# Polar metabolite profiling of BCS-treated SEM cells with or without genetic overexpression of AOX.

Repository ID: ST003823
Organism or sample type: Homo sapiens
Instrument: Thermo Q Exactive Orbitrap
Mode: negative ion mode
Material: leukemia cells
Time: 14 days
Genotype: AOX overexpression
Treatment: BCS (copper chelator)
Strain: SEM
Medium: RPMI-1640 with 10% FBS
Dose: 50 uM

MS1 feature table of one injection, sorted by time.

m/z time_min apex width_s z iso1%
134.047 9.75 2.3e5 15 - -
137.024 9.75 1.1e5 43 - -
122.033 9.75 6.9e4 6 - -
185.987 9.75 5.2e4 9 - -
242.080 9.77 1.8e5 12 - -
121.029 9.78 8.6e5 69 - -
168.043 9.78 8.0e5 12 - -
78.959 9.78 6.1e5 12 - -
122.985 9.78 3.9e5 12 - -
280.035 9.78 2.4e5 9 - -
218.035 9.78 1.9e5 12 - -
228.064 9.78 1.3e5 11 - -
95.962 9.78 1.3e5 10 - -
127.076 9.78 1.1e5 170 - -
226.049 9.78 9.2e4 6 - -
163.113 9.78 7.4e4 21 - -
174.089 9.78 7.4e4 9 - -
548.191 9.78 6.4e4 6 - -
427.125 9.78 5.4e4 9 - -
137.041 9.80 1.2e6 10 - -
306.985 9.80 1.0e6 3 1 13
351.057 9.80 7.0e5 3 - -
175.018 9.80 4.0e5 7 - -
364.991 9.80 3.9e5 3 - -
115.040 9.80 3.6e5 359 - -
138.986 9.80 2.7e5 6 - -
152.012 9.80 2.6e5 13 - -
175.087 9.80 2.1e5 12 - -
534.122 9.80 2.0e5 4 - -
175.035 9.80 1.7e5 4 - -
358.091 9.80 1.6e5 3 - -
131.071 9.80 1.6e5 7 - -
92.022 9.80 1.5e5 25 - -
159.066 9.80 1.3e5 181 - -
99.045 9.80 1.1e5 39 - -
114.056 9.80 1.1e5 7 - -
362.993 9.80 1.1e5 4 - -
350.975 9.80 1.0e5 4 - -
184.038 9.80 1.0e5 9 - -
116.080 9.80 9.9e4 12 - -
213.150 9.80 9.6e4 13 - -
166.015 9.80 9.5e4 97 - -
113.061 9.80 9.4e4 127 - -
220.032 9.80 9.1e4 7 - -
224.028 9.80 9.0e4 4 - -
131.083 9.80 9.0e4 9 - -
111.020 9.80 8.9e4 37 - -
170.028 9.80 8.8e4 10 - -
172.958 9.80 8.6e4 22 - -
183.013 9.80 6.9e4 7 - -
167.036 9.80 6.2e4 15 - -
245.062 9.83 1.4e5 16 - -
303.045 9.83 5.4e4 9 - -
374.086 9.85 1.7e5 21 1 14
171.066 9.85 1.7e5 506 - -
100.986 9.85 6.4e4 10 - -
112.999 9.85 5.7e4 6 - -
352.997 9.85 5.3e4 7 - -
185.969 9.85 5.3e4 7 - -
148.994 9.85 5.0e4 16 - -
686.125 9.87 5.2e5 10 1 29
300.049 9.87 1.2e5 9 - -
191.009 9.87 1.0e5 18 - -
392.096 9.87 7.2e4 25 - -
197.912 9.87 7.2e4 44 - -
267.072 9.87 5.2e4 13 - -
689.129 9.89 1.1e5 12 1 24
251.024 9.90 2.1e5 12 - -
464.991 9.90 7.2e4 15 - -
96.009 9.90 7.0e4 15 - -
215.092 9.90 5.9e4 15 - -
307.065 9.92 9.8e5 10 1 8
426.937 9.92 8.6e5 3 - -
347.039 9.92 6.4e5 3 1 10
374.041 9.92 6.0e5 3 - -
392.053 9.92 3.0e5 4 - -
362.993 9.92 2.4e5 3 - -
550.117 9.92 1.6e5 16 - -
275.014 9.92 1.6e5 3 - -
321.000 9.92 8.5e4 4 - -
387.068 9.92 8.5e4 3 - -
143.108 9.92 1.1e6 43 - -
112.988 9.92 7.2e5 12 - -
123.999 9.92 6.0e5 40 - -
155.993 9.92 5.6e5 21 - -
138.986 9.92 2.7e5 6 - -
175.032 9.92 2.4e5 6 - -
525.036 9.92 2.3e5 13 1 23
197.979 9.92 1.7e5 13 - -
197.977 9.92 1.6e5 22 - -
98.025 9.92 1.5e5 180 - -
197.057 9.92 9.3e4 12 - -
153.990 9.92 8.2e4 12 - -
109.041 9.92 7.4e4 10 - -
155.108 9.92 7.3e4 36 - -
354.073 9.92 7.0e4 10 - -
173.046 9.92 6.8e4 7 - -
490.873 9.92 6.6e4 6 - -
319.040 9.92 6.1e4 9 - -
260.071 9.92 5.9e4 9 - -
118.030 9.92 5.3e4 7 - -
251.525 9.92 5.2e4 6 - -
473.081 9.95 1.5e5 11 - -
546.099 9.95 1.1e5 10 - -
197.994 9.95 1.1e5 15 - -
306.066 9.95 1.1e5 9 - -
717.066 9.95 9.2e4 10 - -
133.087 9.95 8.2e4 21 - -
226.083 9.95 8.1e4 7 - -
697.054 9.95 8.1e4 9 1 18
509.057 9.95 7.2e4 10 - -
371.020 9.95 6.6e4 10 - -
168.984 9.95 6.3e4 7 - -
122.033 9.95 5.8e4 9 - -
245.039 9.95 5.6e4 15 - -
128.007 9.95 5.1e4 7 - -
675.073 9.97 2.8e5 8 1 34
343.019 9.97 1.4e5 7 - -
503.116 9.97 8.0e4 12 - -
489.075 9.97 7.5e4 12 - -
218.031 9.97 4.7e5 52 - -
141.092 9.97 1.0e5 133 - -
199.134 9.97 9.1e4 18 - -
129.014 9.97 8.7e4 6 - -
858.139 9.97 8.0e4 7 - -
100.987 9.97 7.2e4 7 - -
211.134 9.97 6.4e4 10 - -
169.123 9.97 5.2e4 12 - -
363.034 10.00 1.2e6 10 1 11
381.045 10.00 7.6e5 10 1 9
71.014 10.00 5.1e5 30 - -
127.999 10.00 2.3e5 34 - -
150.002 10.00 1.6e5 169 - -
193.035 10.00 1.1e5 12 - -
135.045 10.00 8.2e4 13 - -
201.077 10.00 7.0e4 15 - -
234.158 10.00 6.3e4 4 - -
213.149 10.00 6.3e4 6 - -
446.033 10.00 5.1e4 12 - -
164.056 10.02 1.9e5 21 - -
96.977 10.02 1.2e5 52 - -
191.091 10.02 8.5e4 9 - -
385.015 10.02 6.3e4 10 - -
275.041 10.02 6.0e4 16 - -
170.009 10.02 5.8e4 12 - -
223.134 10.02 5.1e4 7 - -
89.024 10.05 1.2e6 30 - -
584.124 10.05 2.5e5 15 1 17
566.114 10.05 2.2e5 13 1 20
216.020 10.05 8.2e4 17 - -
393.037 10.05 8.2e4 7 - -
411.048 10.07 4.0e5 18 - -
425.003 10.07 3.6e5 17 - -
443.013 10.07 3.6e5 17 - -
520.990 10.07 1.7e5 15 - -
502.980 10.07 1.4e5 7 - -
71.014 10.07 6.2e5 4 - -
136.040 10.07 2.3e5 474 - -
166.044 10.07 1.9e5 24 - -
95.980 10.07 1.9e5 173 - -
147.024 10.07 1.8e5 7 - -
361.039 10.07 1.7e5 19 - -
173.082 10.07 1.4e5 151 - -
129.024 10.07 1.4e5 15 - -
461.024 10.07 9.4e4 15 - -
602.134 10.07 9.4e4 13 1 16
146.983 10.07 8.9e4 6 - -
128.980 10.07 7.5e4 7 - -
198.061 10.07 7.2e4 13 - -
599.020 10.07 7.0e4 12 1 25
177.004 10.07 6.4e4 7 - -
220.147 10.07 5.3e4 12 - -
130.023 10.10 1.2e6 23 - -
390.036 10.10 1.1e6 18 - -
115.076 10.10 7.9e5 64 - -
112.988 10.10 6.3e5 14 - -
392.036 10.10 6.2e5 13 - -
374.042 10.10 6.2e5 3 - -
392.051 10.10 5.8e5 6 - -
365.054 10.10 5.7e5 10 - -
260.992 10.10 5.7e5 2 - -
347.043 10.10 4.3e5 10 - -
217.016 10.10 3.0e5 23 - -
362.993 10.10 2.8e5 3 - -
130.998 10.10 2.8e5 23 - -
275.013 10.10 2.2e5 3 - -
550.117 10.10 1.7e5 3 - -
277.144 10.10 1.7e5 141 - -
364.057 10.10 1.5e5 10 - -
380.052 10.10 1.3e5 4 - -
585.076 10.10 1.1e5 4 - -
229.959 10.10 1.1e5 3 - -
487.100 10.10 1.0e5 9 - -
102.028 10.10 1.0e5 29 - -
321.001 10.10 1.0e5 3 - -
568.130 10.10 9.3e4 4 - -
362.042 10.10 8.0e4 4 - -
135.971 10.10 7.9e4 35 - -
117.056 10.10 7.7e4 21 - -
86.001 10.10 7.6e4 11 - -
